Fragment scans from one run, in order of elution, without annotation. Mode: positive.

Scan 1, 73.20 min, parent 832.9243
816.0092, 100; 815.0916, 68
576.8442, 14; 355.0782, 11
797.9456, 11; 520.7114, 8
590.8737, 7; 797.0532, 6
577.8341, 5; 356.3002, 5

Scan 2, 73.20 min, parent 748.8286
184.0735, 100; 748.8318, 79
300.3257, 10; 272.2952, 9
730.8193, 6; 636.6644, 5
702.7849, 5; 97.1014, 5
356.3864, 5; 590.6265, 4

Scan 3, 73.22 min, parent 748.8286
731.8707, 100; 730.8096, 44
702.8960, 10; 184.0616, 7
364.3125, 6; 552.7428, 5
385.3915, 4; 713.7635, 4
607.6948, 4; 369.3790, 3

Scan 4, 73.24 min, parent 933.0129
916.0493, 100; 898.1165, 75
915.0310, 66; 605.6829, 36
633.7319, 17; 577.6854, 16
659.8218, 15; 880.2004, 15
631.6663, 13; 897.3438, 10

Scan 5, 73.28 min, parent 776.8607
759.9614, 100; 759.2039, 52
300.3309, 24; 272.2992, 12
409.3224, 7; 758.4164, 6
296.3201, 5; 392.3618, 4
730.9482, 2

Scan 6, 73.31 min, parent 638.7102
619.9520, 100; 620.9272, 17

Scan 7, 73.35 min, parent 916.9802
882.0336, 100; 900.1097, 27
899.2075, 18; 864.1371, 11
843.0985, 4; 882.7814, 3
898.3746, 3; 594.8551, 3
323.3545, 2

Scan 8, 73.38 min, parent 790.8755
773.9426, 100; 773.1412, 45
605.7024, 15; 772.4092, 15
534.7281, 11; 535.7509, 7
592.8063, 6; 756.0221, 5
731.0015, 4; 775.0367, 3

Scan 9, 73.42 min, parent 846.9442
846.9395, 100; 590.6624, 9
534.5995, 5; 591.6655, 4
828.9307, 4; 829.9323, 3
535.6022, 2; 594.6570, 1
562.6306, 1; 830.9373, 1

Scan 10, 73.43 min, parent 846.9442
829.2688, 100; 590.9280, 60
534.8672, 29; 830.2792, 15
591.9169, 5; 562.8864, 5
594.9291, 3

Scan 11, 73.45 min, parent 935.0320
97.1015, 100; 143.1071, 86
123.1168, 72; 356.3935, 72
184.0727, 72; 95.0856, 69
311.2990, 65; 246.1848, 64
201.1271, 57; 109.1013, 56

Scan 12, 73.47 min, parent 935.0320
917.1735, 100; 918.1382, 14
900.1952, 12; 899.2041, 10
661.7814, 5; 880.0280, 3
635.8114, 3; 663.8401, 3
915.9513, 2; 633.8235, 2

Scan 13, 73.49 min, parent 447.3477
289.1397, 100; 141.1143, 56
307.2149, 28; 99.0602, 12
431.1413, 5; 149.0000, 4
429.3598, 3

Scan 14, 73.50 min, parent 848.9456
848.9443, 100; 591.6646, 11
829.9315, 7; 535.6014, 6
592.6679, 4; 830.9354, 4
590.6614, 4; 534.5990, 3
536.6050, 2; 595.6592, 1

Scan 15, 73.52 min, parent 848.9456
830.3059, 100; 591.9321, 37
535.8785, 17; 590.9562, 16
534.8667, 9; 831.2665, 5

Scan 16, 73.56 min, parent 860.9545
844.0631, 100; 843.2787, 35
842.5238, 10; 826.1207, 3
650.9908, 3; 829.0013, 2
592.9493, 2; 608.4762, 2

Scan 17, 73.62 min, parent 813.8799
795.9510, 100; 729.9600, 13
758.0247, 12; 531.7502, 12
673.7657, 10; 184.0723, 10
631.8888, 10; 561.6801, 10
743.9501, 10; 505.5462, 9

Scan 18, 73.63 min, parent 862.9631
311.2942, 100; 844.9458, 67
184.0734, 63; 171.1125, 45
124.1119, 38; 549.6170, 35
203.1391, 26; 283.2614, 24
591.6555, 23; 590.6536, 23

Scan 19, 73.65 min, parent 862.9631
846.0514, 100; 845.0862, 37
844.1901, 12; 356.4395, 6
578.7632, 4; 563.7045, 4
803.8016, 3; 827.8433, 3
817.4872, 3; 846.8318, 3

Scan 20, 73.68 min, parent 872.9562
856.0570, 100; 855.0514, 95
838.0242, 37; 774.9941, 18
837.1211, 11; 184.0698, 11
831.0065, 10; 814.9839, 9
599.6772, 7; 816.9723, 6

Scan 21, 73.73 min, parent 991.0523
115.0748, 100; 137.1329, 68
717.6849, 64; 97.1012, 63
973.0076, 60; 123.1171, 56
740.3981, 51; 310.7970, 50
326.0477, 50; 809.2927, 48

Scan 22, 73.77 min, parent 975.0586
958.1537, 100; 940.2001, 62
957.0703, 41; 922.2018, 21
939.2128, 6; 941.0559, 5
912.3088, 4; 900.2115, 4
914.9099, 3; 899.2604, 3

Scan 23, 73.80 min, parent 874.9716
858.0739, 100; 857.2714, 50
840.0613, 16; 575.6578, 11
856.4906, 10; 601.7513, 7
577.7358, 6; 838.9873, 6
814.9222, 5; 519.7210, 4

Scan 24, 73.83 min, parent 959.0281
924.1525, 100; 942.1635, 36
941.2213, 18; 906.1490, 11
923.2483, 5; 940.3386, 3
885.2573, 3; 924.8568, 3

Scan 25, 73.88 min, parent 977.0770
959.2017, 100; 941.2299, 11
942.1936, 11; 960.1243, 11
958.2523, 5; 922.0520, 3

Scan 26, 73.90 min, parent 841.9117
824.0095, 100; 824.8806, 12
701.9047, 11; 786.0568, 10
673.7872, 10; 603.8525, 9
645.8757, 9; 730.0084, 8
758.0128, 8; 589.7958, 7

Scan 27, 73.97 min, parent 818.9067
802.0186, 100; 800.9885, 35
562.8189, 6; 506.6994, 3
590.8628, 3; 563.6986, 2

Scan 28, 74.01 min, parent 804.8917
300.3262, 100; 804.8903, 48
296.3315, 30; 282.3158, 13
786.8791, 9; 272.2950, 8
328.3576, 6; 356.3890, 4
268.3000, 2; 184.0734, 2

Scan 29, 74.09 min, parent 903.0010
886.0907, 100; 885.1620, 35
603.7239, 13; 884.2947, 5
605.7996, 4; 845.0813, 4
868.0977, 4; 843.6534, 4
886.8323, 3; 591.0953, 2

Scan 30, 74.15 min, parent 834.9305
817.9757, 100; 816.8676, 83
680.9766, 21; 356.2856, 20
355.1934, 16; 776.7106, 13
357.1117, 12; 775.0907, 11
576.8790, 11; 636.9670, 8

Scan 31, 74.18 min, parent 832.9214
816.0062, 100; 814.9270, 45
356.3151, 14; 355.2020, 13
797.9725, 9; 824.0471, 6
300.3361, 4; 787.1323, 4
561.6392, 4; 580.5544, 3

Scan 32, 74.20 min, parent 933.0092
916.1567, 100; 915.2203, 9
898.2021, 3

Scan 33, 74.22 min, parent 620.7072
620.9255, 100; 620.1876, 16

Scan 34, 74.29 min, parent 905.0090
888.0996, 100; 887.2157, 39
605.7438, 9; 603.6716, 5
844.7792, 3; 885.9395, 3
870.0746, 2; 604.7410, 2
842.0591, 2

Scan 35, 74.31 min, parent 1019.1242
397.1913, 100; 106.9041, 97
370.0489, 90; 212.2308, 88
628.3416, 86; 295.0168, 81
198.2096, 79; 566.1425, 76

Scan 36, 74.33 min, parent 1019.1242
1001.1953, 100; 717.7955, 29
605.7509, 22; 719.8479, 21
983.2489, 13; 984.1809, 10
1002.0643, 10; 745.7787, 9
577.7181, 7; 964.1409, 6

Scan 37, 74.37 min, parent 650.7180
632.7530, 100; 633.7385, 52
496.7067, 27; 338.4118, 21
562.7983, 18; 594.5197, 18
492.7072, 15; 520.7669, 13
590.6325, 9; 357.6534, 7

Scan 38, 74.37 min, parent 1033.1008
115.0751, 100; 991.0961, 59
123.1170, 59; 409.3440, 57
251.8878, 55; 95.0857, 55
222.1198, 55; 161.8054, 55
573.0850, 55; 341.2079, 54

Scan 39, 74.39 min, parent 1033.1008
1015.1909, 100; 999.9149, 65
1016.0706, 47; 984.0188, 29
997.9635, 22; 968.2777, 19
980.2834, 19; 977.1597, 13
950.3804, 12; 998.8875, 12

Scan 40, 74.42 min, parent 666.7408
666.7337, 100; 648.0309, 40
649.0601, 3

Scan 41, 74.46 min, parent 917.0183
900.0897, 100; 899.2474, 51
882.1094, 14; 898.4216, 10
857.0101, 5; 211.1937, 4
885.0308, 4; 881.1090, 4
859.1481, 3; 871.3246, 3

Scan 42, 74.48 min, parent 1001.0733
966.2235, 100; 983.2535, 38
984.1504, 33; 927.1488, 12
948.2141, 10; 940.9049, 9
538.6858, 5; 967.1119, 5
965.1862, 5; 982.4370, 4

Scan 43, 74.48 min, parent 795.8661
664.7330, 100; 132.1384, 15
352.3940, 13; 646.7213, 6
795.8554, 4

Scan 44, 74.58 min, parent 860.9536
844.0521, 100; 843.1443, 17
842.3745, 3; 576.7917, 2
800.7784, 2; 826.2692, 2

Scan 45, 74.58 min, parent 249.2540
132.1385, 100; 118.1229, 38

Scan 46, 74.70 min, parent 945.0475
928.1790, 100; 927.3513, 53
926.3695, 11; 910.1641, 6
885.0435, 4; 909.2576, 3
887.0256, 3; 899.3373, 3
868.4338, 3

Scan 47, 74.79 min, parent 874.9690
858.0480, 100; 857.0352, 64
590.7645, 11; 618.8678, 8
562.7784, 7; 814.9523, 7
575.6854, 6; 601.7030, 5
577.6129, 4; 563.8539, 3

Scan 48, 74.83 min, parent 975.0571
958.1438, 100; 957.2009, 10
940.1344, 6; 959.0027, 2

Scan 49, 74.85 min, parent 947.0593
930.1235, 100; 929.2804, 46
928.4805, 16; 887.0011, 10
912.0367, 6; 911.1243, 5
888.9219, 3; 888.0094, 3
225.2562, 3; 903.1265, 3

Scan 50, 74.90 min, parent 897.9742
880.0898, 100; 871.1569, 20
880.8130, 16; 813.8662, 14
645.8450, 14; 533.6599, 10
881.5577, 9; 840.0055, 9
715.9241, 8; 879.4421, 8

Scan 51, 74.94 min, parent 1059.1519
1042.2561, 100; 1041.1317, 57
1024.3182, 42; 1006.2560, 22
999.0986, 10; 1027.0223, 10
1028.6410, 9; 1023.5334, 9
814.6582, 8; 759.9673, 7

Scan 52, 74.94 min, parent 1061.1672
719.5148, 100; 452.8727, 98
1058.0754, 97; 254.3093, 96
438.9141, 92; 521.3160, 92
123.1170, 91; 408.2435, 86
103.0659, 85; 693.8827, 82

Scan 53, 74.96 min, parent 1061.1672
1043.3223, 100; 1044.3987, 16
1025.3878, 10; 1026.2737, 8
1006.1688, 7; 1001.0812, 4
1002.0936, 3; 1003.3297, 3
1008.2827, 3; 982.1980, 2

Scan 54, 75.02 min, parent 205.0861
187.1364, 100; 149.1086, 69
177.1914, 26; 188.0125, 25
109.1146, 25; 175.0940, 19
121.0836, 11; 119.0855, 11
176.2097, 7; 167.8710, 6

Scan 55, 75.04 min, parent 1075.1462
1027.9802, 100; 1057.1295, 72
1058.0267, 39; 997.9666, 28
1010.3607, 21; 1022.3936, 20
1015.3507, 15; 1039.8190, 15
1006.6576, 14; 1017.0793, 13

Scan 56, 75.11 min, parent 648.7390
648.7374, 100; 647.7273, 35
648.5091, 1; 648.9548, 1
649.0049, 1; 648.5510, 1
648.4531, 1; 648.9083, 1
648.3597, 1; 649.0538, 1

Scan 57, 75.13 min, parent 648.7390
630.7262, 100; 631.7125, 94

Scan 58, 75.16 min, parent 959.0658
959.0600, 100; 109.1011, 13
97.1011, 12; 123.1171, 11
125.1333, 10; 111.1169, 9
300.3283, 9; 95.0856, 8
518.4311, 8; 98.8955, 7

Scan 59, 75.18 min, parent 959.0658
942.1309, 100; 941.2030, 42
924.1774, 14; 940.5096, 12
923.4205, 5; 899.1215, 5
901.1578, 4; 942.9042, 3
913.0896, 3; 906.0903, 3

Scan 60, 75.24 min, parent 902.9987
886.1654, 100; 885.2064, 48
590.8177, 19; 603.7252, 8
591.8378, 6; 646.9009, 5

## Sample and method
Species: Homo sapiens
Acquired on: LTQ Orbitrap Velos
Preparation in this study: MPLEx chloroform/methanol extraction of cells, lipid (organic) phase dried; LC-MS/MS lipidomics in positive mode on a C18 HSS T3 column, LTQ Orbitrap Velos.
This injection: treatment: mock infection (control); time: 24 h; material: primary lung fibroblasts; method: lipidomics LC-MS/MS, HSST3 column, positive mode
Dataset: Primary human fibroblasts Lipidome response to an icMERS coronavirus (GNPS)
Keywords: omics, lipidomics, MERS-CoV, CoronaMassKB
